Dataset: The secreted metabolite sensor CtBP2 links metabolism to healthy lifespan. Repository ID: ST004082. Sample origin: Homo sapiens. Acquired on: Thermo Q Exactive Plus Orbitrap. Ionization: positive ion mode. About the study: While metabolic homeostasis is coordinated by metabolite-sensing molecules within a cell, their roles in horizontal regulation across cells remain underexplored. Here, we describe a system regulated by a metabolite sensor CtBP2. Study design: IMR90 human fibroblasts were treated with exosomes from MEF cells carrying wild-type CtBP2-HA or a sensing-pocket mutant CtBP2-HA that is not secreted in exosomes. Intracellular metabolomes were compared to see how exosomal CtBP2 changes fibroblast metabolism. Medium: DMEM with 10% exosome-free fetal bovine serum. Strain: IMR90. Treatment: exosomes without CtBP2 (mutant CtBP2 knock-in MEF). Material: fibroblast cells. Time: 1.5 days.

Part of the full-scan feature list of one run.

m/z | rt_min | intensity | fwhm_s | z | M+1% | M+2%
183.086 | 17.93 | 9.4e7 | 6 | - | - | -
129.054 | 17.93 | 2.5e6 | 2 | - | - | -
308.100 | 17.93 | 1.9e6 | 13 | 1 | 9 | -
99.044 | 17.93 | 6.3e5 | 7 | - | - | -
85.028 | 17.93 | 4.8e5 | 6 | 1 | 3 | -
87.044 | 17.93 | 3.1e5 | 4 | - | - | -
337.258 | 17.93 | 2.0e5 | 11 | - | - | -
81.033 | 17.93 | 1.5e5 | 4 | - | - | -
367.168 | 17.94 | 2.2e6 | 20 | - | - | -
111.044 | 17.94 | 1.0e6 | 6 | - | - | -
365.145 | 17.94 | 2.0e5 | 5 | - | - | -
365.083 | 17.94 | 1.7e5 | 6 | - | - | -
365.148 | 17.95 | 3.0e5 | 10 | - | - | -
436.298 | 17.95 | 2.5e5 | 11 | 1 | 21 | -
165.076 | 17.95 | 1.0e7 | 7 | 1 | 6 | -
183.083 | 17.96 | 9.0e5 | 11 | - | - | -
83.049 | 17.96 | 7.5e5 | 5 | - | - | -
175.060 | 17.96 | 3.3e5 | 9 | 1 | 12 | -
99.044 | 17.97 | 7.6e5 | 3 | - | - | -
75.044 | 17.97 | 2.9e5 | 6 | - | - | -
193.070 | 17.97 | 2.1e5 | 11 | - | - | -
61.028 | 17.97 | 2.1e5 | 6 | - | - | -
117.054 | 17.97 | 1.8e5 | 13 | - | - | -
435.294 | 17.98 | 9.4e5 | 12 | - | - | -
184.089 | 17.99 | 6.5e6 | 21 | 1 | 18 | 1
129.054 | 17.99 | 3.2e6 | 2 | - | - | -
83.049 | 17.99 | 7.1e5 | 3 | 1 | 8 | -
221.042 | 17.99 | 4.9e5 | 4 | - | - | -
183.086 | 18.00 | 9.8e7 | 10 | 1 | 0 | 1
365.164 | 18.00 | 9.6e7 | 20 | 1 | 14 | -
165.075 | 18.00 | 1.2e7 | 5 | 1 | 0 | -
147.065 | 18.00 | 3.5e6 | 11 | - | - | -
368.172 | 18.00 | 3.5e5 | 19 | 1 | 10 | -
81.033 | 18.00 | 1.6e5 | 6 | - | - | -
111.044 | 18.01 | 1.1e6 | 6 | 1 | 8 | -
69.033 | 18.01 | 8.0e5 | 7 | - | - | -
61.028 | 18.01 | 2.2e5 | 13 | - | - | -
130.058 | 18.01 | 2.0e5 | 19 | - | - | -
93.055 | 18.02 | 8.0e5 | 14 | - | - | -
365.176 | 18.02 | 7.4e5 | 18 | - | - | -
185.092 | 18.04 | 1.8e5 | 19 | - | - | -
83.049 | 18.05 | 7.3e5 | 4 | - | - | -
148.068 | 18.05 | 2.3e5 | 9 | - | - | -
183.115 | 18.06 | 2.0e5 | 4 | - | - | -
129.054 | 18.07 | 3.0e6 | 5 | - | - | -
111.044 | 18.07 | 1.1e6 | 3 | - | - | -
85.028 | 18.07 | 5.1e5 | 2 | - | - | -
183.058 | 18.07 | 2.6e5 | 3 | - | - | -
183.113 | 18.07 | 1.5e5 | 3 | - | - | -
69.033 | 18.08 | 7.6e5 | 4 | 1 | 5 | -
365.174 | 18.08 | 6.5e5 | 15 | - | - | -
185.101 | 18.08 | 2.3e5 | 13 | - | - | -
117.054 | 18.08 | 1.7e5 | 7 | - | - | -
165.075 | 18.08 | 1.1e7 | 6 | 1 | 7 | 1
99.044 | 18.08 | 7.5e5 | 6 | - | - | -
83.049 | 18.09 | 7.3e5 | 2 | 1 | 9 | -
85.028 | 18.09 | 5.5e5 | 4 | - | - | -
111.044 | 18.10 | 9.8e5 | 5 | - | - | -
183.092 | 18.11 | 1.8e5 | 7 | - | - | -
365.152 | 18.12 | 5.9e5 | 9 | - | - | -
183.082 | 18.13 | 7.8e5 | 6 | - | - | -
221.042 | 18.14 | 1.7e6 | 6 | 1 | 7 | 7
183.083 | 18.14 | 7.7e5 | 4 | - | - | -
99.044 | 18.14 | 6.3e5 | 3 | - | - | -
83.049 | 18.14 | 6.2e5 | 3 | - | - | -
365.153 | 18.14 | 5.1e5 | 4 | - | - | -
183.091 | 18.16 | 3.5e5 | 6 | - | - | -
387.146 | 18.17 | 6.6e5 | 7 | - | - | -
220.118 | 18.18 | 4.6e6 | 5 | 1 | 9 | 1
200.113 | 18.19 | 1.5e6 | 6 | 1 | 6 | 2
65.060 | 18.19 | 6.1e5 | 10 | 1 | 3 | -
192.086 | 18.19 | 2.8e5 | 2 | - | - | -
376.149 | 18.20 | 2.1e5 | 6 | 2 | 35 | -
285.110 | 18.20 | 1.9e5 | 5 | 2 | 31 | -
392.124 | 18.20 | 4.4e5 | 5 | 2 | 25 | -
301.085 | 18.20 | 2.9e5 | 5 | 1 | 15 | 6
205.068 | 18.20 | 2.6e5 | 12 | 1 | 7 | -
185.091 | 18.21 | 2.1e5 | 2 | - | - | -
132.077 | 18.24 | 3.2e5 | 5 | - | - | -
132.077 | 18.27 | 3.1e5 | 4 | - | - | -
132.077 | 18.43 | 3.0e5 | 7 | - | - | -
132.077 | 18.48 | 2.9e5 | 4 | - | - | -
91.039 | 18.52 | 3.2e5 | 5 | - | - | -
181.070 | 18.52 | 1.6e5 | 3 | - | - | -
132.065 | 18.56 | 2.4e5 | 6 | - | - | -
91.039 | 18.57 | 4.1e5 | 8 | 1 | 3 | -
181.070 | 18.57 | 2.8e5 | 6 | 1 | 6 | -
325.021 | 18.57 | 2.3e5 | 5 | 1 | 8 | 15
234.990 | 18.57 | 2.2e5 | 5 | 1 | 5 | 10
183.086 | 18.58 | 9.5e5 | 6 | - | - | -
113.021 | 18.58 | 2.4e5 | 4 | 1 | 3 | -
132.077 | 18.59 | 3.0e5 | 7 | - | - | -
113.021 | 18.63 | 2.0e5 | 4 | - | - | -
132.077 | 18.65 | 3.0e5 | 4 | - | - | -
132.077 | 18.70 | 3.3e5 | 8 | - | - | -
183.086 | 18.71 | 9.3e5 | 3 | - | - | -
132.077 | 18.76 | 3.4e5 | 7 | - | - | -
148.060 | 18.89 | 3.6e5 | 4 | 1 | 6 | -
132.077 | 19.03 | 3.7e5 | 3 | - | - | -
132.077 | 19.12 | 4.6e5 | 8 | - | - | -
135.029 | 19.22 | 1.6e5 | 3 | - | - | -
135.029 | 19.26 | 2.2e5 | 2 | 1 | 4 | -
89.023 | 19.28 | 2.3e5 | 5 | - | - | -
322.076 | 19.29 | 2.5e6 | 10 | 1 | 12 | 2
135.029 | 19.29 | 2.3e5 | 5 | - | - | -
89.023 | 19.30 | 2.3e5 | 5 | 1 | 3 | -
132.077 | 19.31 | 7.0e5 | 12 | - | - | -
130.050 | 19.32 | 2.8e5 | 2 | - | - | -
132.077 | 19.35 | 7.3e5 | 12 | - | - | -
130.050 | 19.35 | 6.6e5 | 3 | - | - | -
130.050 | 19.38 | 1.5e6 | 2 | - | - | -
259.092 | 19.39 | 3.9e5 | 3 | - | - | -
130.050 | 19.41 | 2.1e6 | 2 | - | - | -
130.050 | 19.42 | 2.8e6 | 2 | - | - | -
130.050 | 19.45 | 3.0e6 | 2 | - | - | -
183.086 | 19.46 | 2.0e5 | 6 | 1 | 6 | -
130.050 | 19.47 | 3.8e6 | 3 | 1 | 5 | 1
259.092 | 19.48 | 1.2e6 | 5 | 1 | 10 | 1
281.074 | 19.48 | 1.6e5 | 8 | 1 | 12 | -
130.050 | 19.51 | 2.7e6 | 3 | - | - | -
130.050 | 19.53 | 3.2e6 | 6 | - | - | -
132.077 | 19.67 | 3.3e5 | 4 | - | - | -
132.077 | 19.71 | 4.7e5 | 4 | - | - | -
132.077 | 19.83 | 6.5e5 | 2 | - | - | -
132.077 | 19.91 | 7.6e5 | 2 | 1 | 0 | -
132.077 | 19.96 | 8.2e5 | 6 | - | - | -
132.077 | 20.06 | 7.7e5 | 5 | - | - | -
132.077 | 20.10 | 7.0e5 | 4 | - | - | -
132.077 | 20.13 | 5.6e5 | 3 | - | - | -
129.018 | 20.17 | 3.2e5 | 5 | - | - | -
147.029 | 20.19 | 6.1e5 | 4 | - | - | -
132.077 | 20.21 | 4.9e5 | 2 | - | - | -
129.018 | 20.22 | 4.1e5 | 4 | - | - | -
210.061 | 20.25 | 8.9e5 | 6 | 1 | 6 | 1
147.029 | 20.25 | 8.6e5 | 4 | 1 | 5 | -
175.024 | 20.25 | 4.2e5 | 6 | 1 | 6 | -
139.002 | 20.25 | 2.4e5 | 3 | - | - | -
193.034 | 20.26 | 1.1e6 | 10 | 1 | 7 | 1
157.013 | 20.26 | 2.5e5 | 10 | 1 | 6 | 1
210.061 | 20.27 | 9.0e5 | 4 | 1 | 6 | -
147.029 | 20.27 | 8.5e5 | 6 | - | - | -
129.018 | 20.27 | 4.3e5 | 8 | 1 | 5 | -
385.061 | 20.27 | 3.9e5 | 8 | 1 | 12 | 3
139.002 | 20.27 | 2.5e5 | 6 | 1 | 6 | -
407.043 | 20.27 | 1.8e5 | 13 | - | - | -
183.086 | 20.31 | 1.7e5 | 2 | - | - | -
132.077 | 20.38 | 6.1e5 | 2 | - | - | -
132.077 | 20.42 | 6.5e5 | 5 | - | - | -
132.077 | 20.47 | 6.4e5 | 4 | - | - | -
132.077 | 20.52 | 6.9e5 | 2 | 1 | 0 | -
132.077 | 20.59 | 7.6e5 | 3 | - | - | -
310.113 | 20.59 | 3.2e5 | 18 | 1 | 12 | 2
150.969 | 20.61 | 2.9e5 | 3 | 1 | 2 | 8
132.077 | 20.71 | 8.6e5 | 3 | - | - | -
132.077 | 20.77 | 8.9e5 | 2 | - | - | -
132.077 | 20.85 | 9.2e5 | 4 | - | - | -
132.077 | 20.88 | 9.3e5 | 4 | - | - | -
132.077 | 20.92 | 9.2e5 | 3 | - | - | -
212.043 | 21.02 | 6.5e5 | 3 | - | - | -
212.043 | 21.09 | 1.9e6 | 4 | - | - | -
132.077 | 21.11 | 8.8e5 | 7 | - | - | -
132.077 | 21.13 | 5.8e5 | 2 | - | - | -
212.043 | 21.18 | 2.7e6 | 9 | 1 | 0 | -
423.078 | 21.18 | 2.7e5 | 9 | - | - | -
